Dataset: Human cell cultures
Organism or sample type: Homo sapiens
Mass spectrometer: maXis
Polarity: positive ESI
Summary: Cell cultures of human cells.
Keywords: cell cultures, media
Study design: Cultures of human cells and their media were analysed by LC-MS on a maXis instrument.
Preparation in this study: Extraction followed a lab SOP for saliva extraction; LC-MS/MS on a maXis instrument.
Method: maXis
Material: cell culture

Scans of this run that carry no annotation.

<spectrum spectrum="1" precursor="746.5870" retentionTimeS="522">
<mz>744.576 743.580 729.592 707.478 687.598 648.500 625.516 605.495 603.549 603.520 520.494 513.956 431.306 391.315 391.254 383.320 369.347 353.150 322.286 311.299 301.064 291.835 263.078 243.209 211.142 186.080 185.073 184.074</mz>
<intensity>16.97 5.97 3.13 4.37 5.61 3.50 4.37 5.10 4.59 5.32 3.50 3.71 4.81 5.46 4.01 4.22 5.10 4.95 4.30 5.39 6.05 4.81 6.56 3.35 6.34 4.30 4.15 100.00</intensity>
</spectrum>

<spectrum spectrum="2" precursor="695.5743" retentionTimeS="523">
<mz>695.564 693.580 692.564 665.451 659.566 651.633 612.382 611.973 559.518 528.064 383.320 377.228 370.332 369.347 327.228 325.205 311.308 293.220 279.154 267.155 253.126 229.137 205.207 201.169 184.077 169.085 110.068 101.073</mz>
<intensity>100.00 13.05 16.04 12.74 9.59 9.59 10.19 8.70 10.94 11.99 18.14 9.59 10.19 25.34 10.35 10.49 8.40 8.25 11.40 10.80 13.79 10.94 9.45 8.54 12.29 11.10 17.69 16.94</intensity>
</spectrum>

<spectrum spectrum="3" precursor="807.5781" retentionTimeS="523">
<mz>807.585 185.069 184.074</mz>
<intensity>7.62 3.66 100.00</intensity>
</spectrum>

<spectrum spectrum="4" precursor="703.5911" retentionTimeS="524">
<mz>701.422 683.540 681.646 616.474 613.489 565.561 562.511 537.306 393.282 380.175 372.095 369.785 369.385 369.353 318.205 303.237 299.204 296.986 285.035 255.216 247.238 184.074 166.118 161.127 153.053 151.153 111.119 105.066</mz>
<intensity>6.74 4.45 4.58 4.45 3.71 3.96 3.65 3.59 4.08 3.96 9.65 5.32 4.58 7.36 6.43 4.39 6.99 4.51 6.12 6.12 4.58 100.00 5.26 10.64 6.49 5.81 3.59 4.51</intensity>
</spectrum>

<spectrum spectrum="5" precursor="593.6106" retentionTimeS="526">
<mz>591.472 591.406 590.506 509.453 459.392 328.324 327.338 312.295 311.307 310.312 309.325 291.165 286.142 282.269 162.908 136.058</mz>
<intensity>5.99 5.35 4.24 5.90 5.35 5.81 16.04 8.57 20.56 100.00 23.05 4.61 7.65 4.06 6.36 7.56</intensity>
</spectrum>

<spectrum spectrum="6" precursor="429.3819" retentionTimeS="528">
<mz>427.298 427.255 411.365 403.348 395.747 395.282 391.381 383.355 381.152 314.157 289.211 192.111 177.093 165.159 165.093 164.119 100.112</mz>
<intensity>100.00 91.68 65.63 81.26 15.62 77.06 84.34 85.38 95.80 76.01 77.06 68.74 77.06 88.53 98.95 61.47 90.63</intensity>
</spectrum>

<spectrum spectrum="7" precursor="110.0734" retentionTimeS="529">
<mz>110.072 109.079</mz>
<intensity>100.00 26.49</intensity>
</spectrum>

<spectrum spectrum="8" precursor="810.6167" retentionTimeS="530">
<mz>808.599 806.573 186.087 185.079 184.075</mz>
<intensity>5.29 3.29 3.51 3.03 100.00</intensity>
</spectrum>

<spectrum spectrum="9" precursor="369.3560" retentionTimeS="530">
<mz>367.138 300.830 284.997 257.245 227.794 223.100 215.181 213.071 201.161 191.108 189.164 184.882 179.179 168.034 147.118 135.120 109.106 109.028 101.071</mz>
<intensity>70.37 88.90 95.41 75.01 37.97 51.86 60.20 72.23 49.07 52.79 90.76 51.86 88.90 61.13 70.37 71.30 46.31 100.00 69.44</intensity>
</spectrum>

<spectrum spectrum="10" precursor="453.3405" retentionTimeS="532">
<mz>453.346 451.285 408.428 396.148 393.297 372.892 351.229 313.125 295.149 293.137 285.806 251.127 237.977 188.043 187.044 177.086 170.161 101.072 101.064</mz>
<intensity>83.11 16.54 4.41 22.42 31.98 16.54 26.46 37.50 20.21 16.54 20.96 20.21 17.65 40.82 100.00 22.79 29.79 24.27 20.96</intensity>
</spectrum>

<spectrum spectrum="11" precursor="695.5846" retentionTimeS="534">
<mz>695.575 679.447 677.430 625.364 565.577 479.272 435.340 435.294 427.095 409.749 397.322 393.208 383.326 383.119 376.821 371.363 370.367 367.322 328.233 327.312 327.248 320.071 303.077 297.121 191.904 184.058 183.028 101.073</mz>
<intensity>100.00 9.12 9.53 7.46 8.84 9.67 12.43 8.98 7.18 7.18 7.73 8.42 11.60 13.67 8.15 17.96 9.39 9.94 8.56 13.12 8.98 11.60 8.01 8.70 7.04 7.04 8.29 10.91</intensity>
</spectrum>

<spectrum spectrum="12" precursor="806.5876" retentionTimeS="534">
<mz>804.570 788.565 783.747 745.576 619.535 603.793 603.540 585.500 544.114 537.541 461.242 439.280 369.369 355.191 288.263 184.075 165.925 132.101</mz>
<intensity>4.64 5.71 3.64 3.79 4.64 3.21 7.21 4.71 5.93 5.07 3.93 3.57 3.93 4.71 4.93 100.00 5.00 7.57</intensity>
</spectrum>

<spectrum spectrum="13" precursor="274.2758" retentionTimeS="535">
<mz>274.272 252.190 231.917</mz>
<intensity>100.00 4.31 9.75</intensity>
</spectrum>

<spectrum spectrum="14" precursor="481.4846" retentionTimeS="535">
<mz>479.451 479.345 479.261 479.227 463.458 455.858 353.179 345.302 335.193 323.181 308.136 301.061 299.316 293.173 282.279 281.290 275.174 243.233 227.224 226.222 225.245 210.077 208.121 198.188 197.074 115.965 98.099</mz>
<intensity>7.89 11.33 4.45 12.76 5.67 8.70 9.72 8.10 13.16 11.33 8.70 10.93 23.07 15.19 100.00 18.21 15.19 9.31 13.96 64.16 28.96 7.69 15.38 16.60 14.37 10.93 16.80</intensity>
</spectrum>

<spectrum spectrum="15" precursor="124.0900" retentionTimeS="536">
<mz>124.087 96.683</mz>
<intensity>100.00 3.25</intensity>
</spectrum>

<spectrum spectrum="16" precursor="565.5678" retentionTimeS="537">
<mz>563.567 563.524 563.318 562.495 562.348 562.270 441.303 399.083 377.304 369.229 327.329 311.310 310.298 309.353 309.316 299.299 293.172 283.279 282.308 282.279 215.998 213.167 205.158 195.067 191.055 191.034 188.081 93.074</mz>
<intensity>23.68 23.32 24.38 22.96 16.96 14.49 18.38 10.60 18.72 22.96 20.49 17.66 29.33 24.38 19.43 74.58 48.07 24.38 22.96 100.00 23.68 38.87 22.26 20.85 25.09 34.64 16.61 22.96</intensity>
</spectrum>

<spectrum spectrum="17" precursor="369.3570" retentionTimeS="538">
<mz>367.337 367.146 355.079 285.076 255.123 254.135 253.110 238.105 237.114 203.184 200.867 191.185 190.007 178.986 161.128 155.106 152.968 147.112 145.103 139.152 137.068 133.100 129.052 123.116 123.041 105.072 95.086 91.053</mz>
<intensity>37.03 29.62 83.70 27.40 45.91 57.01 59.99 51.87 68.87 65.94 40.74 34.81 34.81 41.47 47.40 48.89 40.01 62.97 68.87 42.96 42.23 51.87 44.45 65.94 80.02 53.33 100.00 42.96</intensity>
</spectrum>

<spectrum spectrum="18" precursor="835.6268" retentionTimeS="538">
<mz>833.591 832.579 775.507 774.543 773.555 753.520 671.530 670.680 653.552 649.517 535.784 526.312 524.371 511.316 487.340 449.075 389.017 359.035 355.077 239.094 239.022 204.010 185.082 184.075 162.902 148.087 146.980 89.060</mz>
<intensity>16.47 8.47 4.42 4.35 7.34 4.42 3.88 3.04 3.28 11.57 4.30 3.10 3.10 3.10 4.89 3.46 4.35 4.35 5.37 4.83 5.19 5.19 8.23 100.00 4.24 3.58 4.24 4.59</intensity>
</spectrum>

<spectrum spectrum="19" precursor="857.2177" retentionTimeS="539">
<mz>855.207 854.544 853.263 687.400 675.539 659.510 577.173 520.154 446.114 445.113 373.093 372.104 371.098 361.025 360.066 359.118 359.064 358.082 357.076 356.057 355.069 352.984 300.067 287.165 286.017 268.999 226.065 224.057</mz>
<intensity>100.00 3.44 5.99 3.74 3.88 3.48 3.61 3.92 5.55 3.44 5.11 4.14 8.06 4.18 3.48 4.71 4.40 3.44 7.18 5.11 6.47 4.62 4.05 4.05 3.52 7.04 3.96 4.09</intensity>
</spectrum>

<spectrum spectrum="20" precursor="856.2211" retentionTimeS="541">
<mz>853.591 800.355 707.531 675.537 573.385 447.117 415.044 377.064 373.121 371.107 359.033 358.064 357.061 356.081 355.072 323.147 302.070 301.051 299.168 298.096 295.100 286.999 284.998 269.006 227.031 184.070 146.985 97.105</mz>
<intensity>49.45 43.40 46.71 37.90 40.66 47.79 39.56 36.82 55.50 99.48 41.22 75.80 91.74 73.65 48.89 38.45 39.00 41.77 37.38 50.00 43.95 45.61 41.22 38.45 37.90 100.00 40.11 47.79</intensity>
</spectrum>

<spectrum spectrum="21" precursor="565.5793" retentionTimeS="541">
<mz>563.427 532.064 527.393 488.348 421.179 418.258 398.046 397.183 377.232 327.337 325.330 311.317 310.312 310.084 309.336 309.303 309.117 301.214 299.312 283.284 282.279 281.294 251.078 203.065 169.045</mz>
<intensity>20.59 24.26 22.06 29.05 23.89 14.71 5.15 14.71 5.15 51.09 23.89 50.73 100.00 11.03 22.79 22.06 20.22 16.18 25.00 45.21 72.77 58.09 23.53 36.75 40.81</intensity>
</spectrum>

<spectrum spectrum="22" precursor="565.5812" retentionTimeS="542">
<mz>563.363 503.404 498.242 467.401 447.333 424.226 396.218 336.814 328.138 323.310 321.134 313.324 312.115 310.311 308.303 295.178 293.178 284.306 283.284 282.282 263.227 250.740 217.060 193.076 164.147</mz>
<intensity>29.49 23.39 8.81 17.97 6.10 14.91 24.75 18.98 17.29 16.95 22.03 22.37 12.88 100.00 32.54 23.39 30.51 24.40 44.73 46.43 23.39 6.10 24.06 31.52 16.61</intensity>
</spectrum>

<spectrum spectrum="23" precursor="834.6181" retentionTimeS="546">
<mz>834.606 832.581 777.564 774.504 773.509 709.037 696.573 695.617 688.933 651.536 649.508 628.531 590.439 483.111 450.119 438.410 415.212 355.057 267.999 212.082 204.193 185.080 184.113 184.074 184.024</mz>
<intensity>24.28 32.32 3.96 4.84 9.75 5.03 6.73 4.84 3.02 3.59 5.16 5.09 3.59 5.16 3.40 3.21 3.14 5.09 4.90 3.59 5.03 8.87 4.72 100.00 3.65</intensity>
</spectrum>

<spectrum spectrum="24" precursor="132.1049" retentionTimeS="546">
<mz>132.102 109.087 100.510 86.097</mz>
<intensity>100.00 3.80 20.50 21.63</intensity>
</spectrum>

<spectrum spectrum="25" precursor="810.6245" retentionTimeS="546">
<mz>808.831 808.576 808.240 808.029 807.663 807.577 787.045 760.589 696.965 695.768 650.617 597.344 579.460 560.197 553.294 551.358 522.003 470.348 407.269 367.343 320.154 309.225 264.266 186.863 185.080 184.075 135.116 101.071</mz>
<intensity>4.00 17.25 3.58 4.70 4.14 3.72 4.28 5.96 5.68 4.00 5.33 4.70 4.56 3.79 4.42 4.77 4.84 4.28 5.82 4.21 3.93 5.40 7.50 3.72 9.54 100.00 5.26 8.84</intensity>
</spectrum>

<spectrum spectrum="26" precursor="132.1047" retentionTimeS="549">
<mz>132.102 90.903 86.100</mz>
<intensity>100.00 4.96 83.89</intensity>
</spectrum>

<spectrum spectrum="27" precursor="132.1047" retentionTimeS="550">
<mz>132.102 116.109 87.097 86.098</mz>
<intensity>100.00 13.27 10.27 22.11</intensity>
</spectrum>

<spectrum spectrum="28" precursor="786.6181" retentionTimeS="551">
<mz>784.640 784.594 783.622 783.564 783.500 783.174 782.549 745.649 731.214 728.649 726.539 661.542 641.568 577.521 515.450 495.345 443.703 427.984 416.409 370.349 369.358 369.111 351.294 301.215 293.145 291.146 248.235 184.074</mz>
<intensity>6.57 6.97 10.99 19.53 5.50 5.40 6.77 6.18 5.69 5.10 6.77 6.77 7.46 9.12 6.77 7.85 9.62 5.69 6.48 6.57 10.60 8.54 7.56 5.50 7.36 7.26 6.18 100.00</intensity>
</spectrum>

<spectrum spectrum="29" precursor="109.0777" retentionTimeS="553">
<mz>109.078 108.081 108.056</mz>
<intensity>100.00 19.79 22.50</intensity>
</spectrum>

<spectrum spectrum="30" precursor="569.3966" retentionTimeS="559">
<mz>567.482 567.347 566.567 535.434 525.654 506.101 429.421 419.307 311.319 300.091 283.280 253.866 211.139 204.179 171.105 153.056 125.092 124.089</mz>
<intensity>78.90 72.24 72.24 64.45 26.68 63.36 96.70 50.00 76.68 91.12 38.91 68.89 100.00 100.00 57.79 54.44 65.58 100.00</intensity>
</spectrum>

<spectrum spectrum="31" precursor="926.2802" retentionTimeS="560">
<mz>926.281 924.028 923.000 922.005 889.225 789.995 447.120 446.113 445.119 430.087 429.091 374.078 373.106 371.101 359.026 358.064 357.063 356.078 355.070 341.023 300.068 299.066 297.073 285.018 267.001 225.048 223.057 184.074</mz>
<intensity>16.87 21.26 52.39 45.61 21.26 14.37 24.82 28.98 61.62 17.70 49.17 20.42 39.43 100.00 17.70 16.39 15.44 39.92 69.73 28.52 23.51 20.90 17.81 30.76 20.19 15.32 20.90 21.50</intensity>
</spectrum>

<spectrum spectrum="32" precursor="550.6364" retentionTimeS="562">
<mz>550.629 548.413 535.307 512.979 511.202 504.228 490.344 469.960 439.228 427.199 417.363 389.296 371.124 349.124 334.281 306.196 298.339 296.339 283.035 281.188 277.085 267.078 237.117 212.795 193.083 172.982</mz>
<intensity>100.00 3.95 6.74 4.71 5.58 5.77 8.18 4.14 4.91 3.18 7.12 7.51 7.03 1.35 4.04 1.73 9.63 4.24 6.93 5.77 5.77 6.45 6.26 6.84 7.51 7.79</intensity>
</spectrum>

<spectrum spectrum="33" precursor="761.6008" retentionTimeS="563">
<mz>761.591 759.651 759.625 759.548 738.376 686.513 647.408 580.500 575.452 541.373 505.220 480.328 435.207 391.243 375.210 369.346 367.330 361.260 345.972 305.131 299.054 254.197 184.073 183.986 151.149 146.979 113.063 101.082</mz>
<intensity>49.10 9.38 7.55 10.96 8.53 7.06 8.28 6.70 8.77 8.40 11.69 6.70 7.18 13.16 7.79 6.70 8.04 7.67 8.16 6.58 8.53 12.18 100.00 11.82 9.86 8.77 9.14 9.99</intensity>
</spectrum>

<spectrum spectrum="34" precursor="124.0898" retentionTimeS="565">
<mz>124.088 118.119 107.061 83.059</mz>
<intensity>100.00 0.83 2.74 2.89</intensity>
</spectrum>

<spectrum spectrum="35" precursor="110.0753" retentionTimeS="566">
<mz>110.073 108.520 97.008</mz>
<intensity>100.00 37.79 23.17</intensity>
</spectrum>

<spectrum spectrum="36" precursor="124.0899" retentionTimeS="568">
<mz>124.088 105.952</mz>
<intensity>100.00 1.95</intensity>
</spectrum>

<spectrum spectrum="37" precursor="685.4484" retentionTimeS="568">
<mz>683.658 683.470 683.435 683.363 667.573 651.697 642.550 553.322 539.382 501.409 439.353 438.156 387.203 385.343 370.357 369.359 327.091 320.224 319.240 319.219 317.214 294.008 285.264 207.029 191.025 181.129</mz>
<intensity>61.81 24.54 46.37 55.46 53.63 34.53 16.37 48.17 29.99 47.28 27.27 10.91 67.29 63.64 90.91 93.63 85.48 100.00 89.08 61.81 40.91 51.83 51.83 63.64 15.45 59.09</intensity>
</spectrum>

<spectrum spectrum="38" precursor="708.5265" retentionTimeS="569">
<mz>708.526 706.551 706.146 705.596 705.553 664.445 663.456 608.378 607.378 580.021 552.324 551.329 496.270 495.276 439.202 384.151 383.326 383.138 371.107 364.176 343.220 341.219 328.076 319.240 307.143 303.232 209.086 125.101</mz>
<intensity>46.14 14.83 14.83 26.00 22.16 64.31 100.00 22.16 29.13 14.83 24.17 66.31 37.72 51.12 64.65 14.10 24.72 34.25 15.01 12.27 22.52 18.13 19.23 12.27 16.30 13.92 15.01 14.47</intensity>
</spectrum>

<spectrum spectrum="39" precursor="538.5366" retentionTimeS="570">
<mz>536.613 536.337 535.398 525.498 521.564 521.499 520.505 502.495 462.247 407.222 371.098 370.352 367.094 324.232 310.313 310.114 299.304 284.282 283.290 282.277 281.291 265.271 264.268 264.236 252.273 250.976 190.903 175.031</mz>
<intensity>29.66 13.62 18.90 14.83 20.73 24.18 91.85 13.42 11.38 12.81 10.77 15.25 19.51 18.49 15.86 12.60 28.05 13.01 16.26 100.00 29.27 28.25 51.81 11.99 15.04 16.05 18.49 20.53</intensity>
</spectrum>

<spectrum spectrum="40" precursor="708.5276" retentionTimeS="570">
<mz>706.457 706.142 705.564 665.444 664.494 664.456 663.450 610.383 609.387 608.390 607.381 552.335 551.337 538.339 497.270 496.276 495.262 440.207 439.202 383.133 369.345 344.222 339.197 327.076 313.209 279.189 223.163 158.018</mz>
<intensity>6.92 9.19 9.84 11.89 10.05 23.68 88.67 6.81 11.03 37.62 30.91 22.38 66.80 9.19 16.97 29.08 100.00 8.86 56.35 18.81 10.60 9.95 6.92 25.20 6.81 8.33 11.13 7.24</intensity>
</spectrum>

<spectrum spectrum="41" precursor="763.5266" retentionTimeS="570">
<mz>761.587 761.556 760.594 760.195 742.538 323.132 220.117 184.072 102.941 101.072 100.075 99.091 98.074</mz>
<intensity>6.95 8.00 10.60 3.14 3.14 3.38 3.30 17.66 3.38 100.00 3.53 3.88 3.34</intensity>
</spectrum>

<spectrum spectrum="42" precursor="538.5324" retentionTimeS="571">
<mz>536.583 536.430 535.422 535.113 522.527 521.726 521.558 520.939 520.604 520.511 518.194 499.272 423.171 385.155 381.122 369.348 367.338 339.146 299.300 283.283 282.278 281.294 265.332 265.271 264.268 252.268 236.240 137.131</mz>
<intensity>23.25 10.83 17.15 7.90 13.55 6.77 3.61 4.06 4.51 72.90 10.83 14.22 17.60 12.41 15.80 16.48 9.93 7.22 18.96 11.96 100.00 14.44 4.97 51.03 80.37 22.35 13.10 17.83</intensity>
</spectrum>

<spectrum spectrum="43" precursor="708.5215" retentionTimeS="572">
<mz>708.511 706.537 666.457 665.466 664.451 664.333 663.450 663.201 609.388 608.386 607.388 579.954 553.336 552.331 551.323 496.262 495.265 477.911 440.207 439.200 385.141 384.139 383.138 364.172 341.204 327.080 235.076 110.076</mz>
<intensity>100.00 4.90 4.76 11.88 49.12 3.91 78.81 3.49 9.95 16.22 57.81 4.53 4.43 29.79 65.43 43.24 61.72 5.56 22.73 47.53 7.35 9.95 28.25 4.62 3.96 16.55 3.39 3.44</intensity>
</spectrum>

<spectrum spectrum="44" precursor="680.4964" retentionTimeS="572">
<mz>666.467 665.478 664.567 664.450 663.448 610.385 609.397 608.393 607.375 604.148 552.333 551.325 496.264 495.259 441.209 440.207 439.200 384.328 384.144 383.140 327.074 251.048 158.090</mz>
<intensity>5.52 7.98 3.06 49.93 100.00 3.19 7.98 13.62 29.10 3.15 18.85 40.58 19.70 28.93 3.54 6.43 31.40 3.06 10.05 13.93 16.77 7.03 3.41</intensity>
</spectrum>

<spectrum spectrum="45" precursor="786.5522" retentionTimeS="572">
<mz>784.589 783.611 783.567 782.481 769.683 685.433 665.480 664.460 663.456 650.503 607.383 600.507 552.337 551.313 442.184 434.122 415.202 383.154 338.085 337.171 264.260 249.006 184.072 164.991 128.135 125.084 124.087 123.091</mz>
<intensity>6.67 5.55 6.43 3.54 3.42 3.36 3.89 4.48 18.12 4.19 8.67 4.37 3.36 3.60 3.84 3.84 3.36 5.01 4.25 4.19 3.84 4.31 13.68 4.37 4.72 28.78 100.00 3.89</intensity>
</spectrum>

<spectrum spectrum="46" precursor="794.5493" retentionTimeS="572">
<mz>791.509 739.521 664.454 663.458 633.444 608.383 607.390 552.328 551.331 495.264 475.376 440.202 439.213 385.135 383.135 367.221 350.350 331.187 327.077 244.904 184.073 183.804 135.091 132.103 130.096 130.062 125.080 86.101</mz>
<intensity>15.44 14.75 76.03 100.00 19.36 34.79 41.70 17.74 36.65 81.10 15.67 20.74 46.09 18.90 27.66 17.52 14.28 15.44 29.71 26.03 13.37 19.36 23.27 29.03 52.54 19.36 23.96 22.12</intensity>
</spectrum>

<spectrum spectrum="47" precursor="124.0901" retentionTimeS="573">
<mz>124.149 124.118 124.088 123.965 123.134 123.095</mz>
<intensity>2.79 1.45 100.00 4.52 0.53 12.59</intensity>
</spectrum>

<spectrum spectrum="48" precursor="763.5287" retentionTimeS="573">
<mz>761.579 760.594 184.071 102.076 101.072</mz>
<intensity>4.56 6.97 11.90 10.37 100.00</intensity>
</spectrum>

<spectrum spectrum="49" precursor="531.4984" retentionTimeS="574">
<mz>529.410 529.271 508.534 487.978 425.224 360.980 331.223 289.180 267.106 251.154 195.109 171.096</mz>
<intensity>14.70 38.24 42.16 20.59 22.55 97.08 47.05 66.70 69.62 25.50 100.00 12.75</intensity>
</spectrum>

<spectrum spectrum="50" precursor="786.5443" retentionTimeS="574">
<mz>783.561 783.515 717.515 663.448 551.321 495.256 439.198 383.135 327.070 324.189 265.274 264.277 184.073 127.089 126.094 125.085 124.088 123.090</mz>
<intensity>6.34 4.78 3.23 21.01 5.60 7.56 5.79 3.28 5.51 4.10 4.37 3.69 9.75 3.19 6.10 18.68 100.00 7.29</intensity>
</spectrum>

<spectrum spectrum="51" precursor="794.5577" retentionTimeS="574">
<mz>794.564 755.344 665.454 664.544 664.444 663.457 611.559 607.394 589.506 552.341 551.328 510.300 497.282 496.267 495.261 439.201 434.206 429.088 383.141 327.084 308.116 307.108 300.300 255.020 184.076 132.102 130.159 130.099</mz>
<intensity>51.61 8.15 6.50 6.19 23.94 100.00 6.40 30.03 6.29 9.08 28.49 8.77 11.15 16.31 43.97 29.10 8.05 8.36 19.19 13.83 6.29 8.15 9.19 6.92 18.88 21.06 12.79 16.41</intensity>
</spectrum>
